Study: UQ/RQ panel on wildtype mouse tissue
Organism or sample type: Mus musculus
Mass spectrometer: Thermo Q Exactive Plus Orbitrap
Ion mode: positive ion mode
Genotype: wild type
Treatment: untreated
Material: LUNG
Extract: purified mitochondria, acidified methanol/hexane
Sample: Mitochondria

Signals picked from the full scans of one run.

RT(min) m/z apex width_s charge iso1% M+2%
7.00 835.568 2.6e4 3 - - -
7.00 853.173 2.6e4 7 1 76 70
7.00 874.262 2.3e4 9 1 57 57
7.00 666.473 1.8e4 4 - - -
7.00 746.564 1.7e4 2 - - -
7.00 761.581 1.4e4 28 - - -
7.00 626.662 1.3e4 4 - - -
7.01 845.698 1.9e4 4 - - -
7.01 854.589 1.4e4 35 - - -
7.01 811.567 1.3e4 12 - - -
7.02 753.521 2.3e4 7 - - -
7.02 935.707 1.8e4 15 - - -
7.02 891.680 1.6e4 4 - - -
7.02 673.527 1.5e4 9 - - -
7.03 911.686 4.9e4 15 1 72 -
7.03 640.600 3.0e4 7 - - -
7.04 619.429 1.6e4 12 - - -
7.04 790.587 1.5e4 39 - - -
7.04 612.505 1.3e4 78 - - -
7.07 913.693 3.1e4 7 - - -
7.07 738.541 1.7e4 41 - - -
7.08 898.742 2.8e4 7 - - -
7.08 835.577 1.8e4 4 - - -
7.08 958.782 1.6e4 7 - - -
7.08 928.826 1.4e4 5 - - -
7.08 641.597 1.4e4 11 - - -
7.09 880.633 3.7e4 6 - - -
7.09 698.659 3.3e4 43 - - -
7.09 710.512 2.4e4 42 - - -
7.09 920.702 1.9e4 4 - - -
7.09 793.598 1.9e4 4 - - -
7.09 636.629 1.3e4 10 1 55 -
7.10 957.794 2.2e4 14 - - -
7.12 714.644 4.5e4 7 1 43 -
7.12 973.760 3.0e4 11 1 74 55
7.12 924.768 2.1e4 14 - - -
7.12 649.432 1.9e4 6 - - -
7.12 899.752 1.7e4 7 - - -
7.12 814.643 1.7e4 19 - - -
7.12 666.475 1.7e4 9 - - -
7.12 933.681 1.6e4 6 - - -
7.12 706.509 1.6e4 8 - - -
7.12 818.466 1.6e4 7 - - -
7.12 936.713 1.5e4 14 - - -
7.12 757.454 1.5e4 4 - - -
7.12 857.659 1.5e4 4 - - -
7.12 789.900 1.3e4 33 - - -
7.12 756.574 1.3e4 16 - - -
7.13 952.846 2.8e4 14 1 93 54
7.13 751.534 1.9e4 10 - - -
7.13 710.664 1.4e4 18 - - -
7.14 867.693 2.4e4 15 - - -
7.14 781.740 2.2e4 5 - - -
7.14 682.487 2.1e4 17 - - -
7.16 892.688 1.4e4 13 - - -
7.17 776.789 3.4e4 9 1 53 -
7.17 749.548 1.3e4 4 - - -
7.18 781.751 2.7e4 9 - - -
7.18 928.851 1.6e4 6 - - -
7.18 891.681 1.5e4 19 - - -
7.19 927.836 3.1e4 29 - - -
7.19 710.520 1.9e4 4 - - -
7.19 804.824 1.8e4 10 1 62 -
7.19 880.784 1.4e4 6 - - -
7.19 854.585 1.3e4 23 - - -
7.20 931.777 3.4e4 10 1 76 -
7.20 880.628 1.7e4 18 - - -
7.20 721.503 1.4e4 25 - - -
7.21 645.497 1.8e4 10 - - -
7.21 793.585 1.7e4 7 - - -
7.21 690.528 1.6e4 11 - - -
7.21 673.525 1.6e4 6 - - -
7.21 677.482 1.5e4 6 - - -
7.21 693.468 1.4e4 10 - - -
7.21 619.429 1.3e4 14 - - -
7.22 909.710 4.5e4 7 1 68 -
7.22 920.710 2.7e4 43 - - -
7.22 935.714 2.1e4 20 - - -
7.22 937.720 2.1e4 5 - - -
7.22 907.637 1.8e4 8 - - -
7.22 967.672 1.5e4 13 - - -
7.22 687.424 1.4e4 5 - - -
7.23 888.808 4.1e4 9 1 64 -
7.23 894.733 2.8e4 4 - - -
7.23 879.778 1.7e4 6 - - -
7.23 721.491 1.4e4 9 - - -
7.24 775.577 1.4e4 26 - - -
7.24 902.821 1.3e4 6 - - -
7.25 867.742 3.7e4 5 - - -
7.25 858.680 1.8e4 11 - - -
7.26 883.700 3.9e4 9 - - -
7.26 917.700 2.5e4 53 - - -
7.26 885.701 2.4e4 6 - - -
7.26 751.523 1.7e4 8 - - -
7.26 943.719 1.5e4 9 - - -
7.26 687.546 1.3e4 68 - - -
7.27 867.732 4.4e4 9 1 59 -
7.27 862.788 3.8e4 9 1 58 46
7.27 912.711 1.7e4 16 - - -
7.27 819.594 1.5e4 23 - - -
7.27 892.682 1.3e4 4 - - -
7.29 837.771 1.4e4 9 - - -
7.30 857.678 1.9e4 12 - - -
7.30 601.471 1.9e4 25 - - -
7.30 879.624 1.8e4 6 - - -
7.30 735.535 1.4e4 9 - - -
7.31 730.564 2.0e4 15 - - -
7.31 792.584 1.9e4 5 - - -
7.31 689.529 1.6e4 27 - - -
7.31 793.582 1.6e4 6 - - -
7.31 749.538 1.5e4 17 - - -
7.31 673.540 1.4e4 4 - - -
7.32 686.421 4.3e4 31 - - -
7.32 885.690 2.3e4 13 - - -
7.32 841.735 2.0e4 2 - - -
7.32 835.570 2.0e4 16 - - -
7.32 910.696 1.9e4 7 - - -
7.32 639.618 1.5e4 22 - - -
7.33 726.456 2.3e4 64 - - -
7.34 836.769 1.9e4 10 - - -
7.36 686.429 2.8e4 8 - - -
7.36 731.491 1.7e4 29 - - -
7.36 751.523 1.5e4 4 - - -
7.40 727.464 1.7e4 10 - - -
7.41 870.714 2.4e4 15 - - -
7.41 793.599 1.8e4 15 - - -
7.41 650.646 1.6e4 11 - - -
7.41 943.719 1.3e4 7 - - -
7.42 730.555 2.1e4 7 - - -
7.45 626.668 3.7e4 17 1 44 -
7.45 690.530 1.7e4 9 - - -
7.45 719.548 1.6e4 14 - - -
7.46 930.861 3.0e4 9 - - -
7.47 835.573 2.4e4 21 - - -
7.47 967.718 2.3e4 7 - - -
7.48 928.848 4.3e4 7 1 65 -
7.48 892.690 1.5e4 23 - - -
7.49 710.511 2.1e4 49 - - -
7.49 748.553 2.1e4 31 - - -
7.49 776.576 1.7e4 55 - - -
7.49 751.541 1.7e4 9 - - -
7.49 992.747 1.6e4 14 1 100 -
7.49 931.858 1.5e4 10 - - -
7.49 689.522 1.5e4 9 - - -
7.49 749.546 1.4e4 26 - - -
7.49 738.543 1.4e4 13 - - -
7.50 949.767 4.7e4 10 1 66 -
7.50 933.800 4.6e4 9 1 67 -
7.50 614.487 3.0e4 33 - - -
7.50 817.450 2.9e4 49 - - -
7.50 967.731 2.8e4 12 - - -
7.50 937.716 2.1e4 26 - - -
7.50 788.611 2.1e4 60 - - -
7.50 605.530 2.0e4 14 - - -
7.50 975.763 1.8e4 20 - - -
7.50 793.583 1.8e4 7 - - -
7.50 705.514 1.6e4 12 - - -
7.50 707.489 1.4e4 20 - - -
7.50 842.678 1.3e4 14 - - -
7.50 703.534 1.3e4 38 - - -
7.51 767.531 2.0e4 46 - - -
7.51 819.595 1.4e4 21 - - -
7.52 773.438 4.3e4 23 - - -
7.52 965.727 3.6e4 14 - - -
7.52 642.513 3.2e4 114 - - -
7.52 879.605 2.5e4 15 - - -
7.52 730.565 2.2e4 10 - - -
7.52 677.472 2.2e4 17 - - -
7.52 885.677 2.1e4 4 - - -
7.52 814.640 2.0e4 30 - - -
7.52 713.440 1.9e4 4 - - -
7.52 775.577 1.8e4 25 - - -
7.52 836.584 1.7e4 37 - - -
7.52 951.790 1.4e4 6 - - -
7.53 791.554 1.9e4 32 - - -
7.53 727.468 1.4e4 7 - - -
7.54 939.713 4.3e4 15 - - -
7.54 900.740 3.8e4 9 - - -
7.54 905.853 2.6e4 14 - - -
7.55 966.731 3.2e4 14 - - -
7.55 792.585 2.0e4 12 - - -
7.55 885.690 1.9e4 10 - - -
7.55 677.482 1.9e4 6 - - -
7.55 761.587 1.3e4 4 - - -
7.56 693.469 1.6e4 14 - - -
7.56 652.446 1.4e4 12 - - -
7.57 867.683 2.3e4 17 - - -
7.57 774.585 1.7e4 33 - - -
7.57 669.625 1.3e4 4 - - -
7.58 638.617 2.3e4 8 - - -
7.58 704.518 2.1e4 75 - - -
7.58 649.443 1.9e4 38 - - -
7.58 747.542 1.5e4 3 - - -
7.58 790.584 1.5e4 23 - - -
7.58 811.556 1.4e4 15 - - -
7.58 648.461 1.3e4 7 - - -
7.58 738.536 1.3e4 8 - - -
7.59 911.703 2.9e4 20 1 56 -
7.59 730.423 2.4e4 26 - - -
7.59 605.523 1.8e4 4 - - -
